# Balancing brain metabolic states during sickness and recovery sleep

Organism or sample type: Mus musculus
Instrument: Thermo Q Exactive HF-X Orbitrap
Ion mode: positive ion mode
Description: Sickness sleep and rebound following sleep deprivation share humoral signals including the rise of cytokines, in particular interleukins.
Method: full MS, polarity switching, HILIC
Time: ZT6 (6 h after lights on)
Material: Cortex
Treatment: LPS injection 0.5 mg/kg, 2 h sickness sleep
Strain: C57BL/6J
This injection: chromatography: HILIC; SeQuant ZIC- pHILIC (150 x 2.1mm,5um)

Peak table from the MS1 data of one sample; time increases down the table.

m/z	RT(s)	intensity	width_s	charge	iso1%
131.034	546	1.8e6	11	-	-
489.191	546	8.6e5	8	-	-
154.074	547	5.9e6	9	-	-
360.149	547	5.8e6	9	1	11
149.057	547	4.0e6	9	-	-
84.045	547	3.1e6	4	-	-
425.043	547	1.9e6	9	-	-
367.149	547	1.7e6	11	-	-
190.119	547	1.5e6	8	-	-
148.586	547	1.1e6	10	-	-
136.064	547	1.0e6	7	-	-
147.538	547	9.9e5	6	-	-
293.134	547	6.8e5	4	-	-
145.049	547	6.1e5	7	-	-
490.176	548	6.1e6	7	1	14
105.067	548	3.2e6	4	-	-
127.039	548	9.5e5	9	-	-
97.028	548	9.4e5	9	-	-
103.762	548	7.4e5	7	-	-
82.065	549	2.7e6	12	-	-
365.105	549	2.6e6	8	-	-
128.071	549	2.0e6	11	-	-
170.042	549	1.6e6	8	-	-
295.113	549	1.5e6	7	-	-
86.067	549	1.1e6	8	-	-
251.123	549	8.7e5	6	-	-
87.042	549	7.8e5	6	-	-
88.047	550	5.2e6	10	-	-
207.134	550	1.2e6	7	-	-
266.123	550	7.2e5	4	-	-
79.042	550	3.6e5	7	-	-
80.049	551	5.1e6	11	-	-
315.158	551	2.9e6	9	-	-
68.049	551	2.2e6	9	-	-
446.186	551	1.6e6	7	-	-
87.050	551	1.4e6	10	-	-
87.037	551	1.3e6	10	-	-
256.092	551	1.1e6	8	-	-
768.121	551	9.0e5	7	-	-
89.048	551	9.0e5	7	-	-
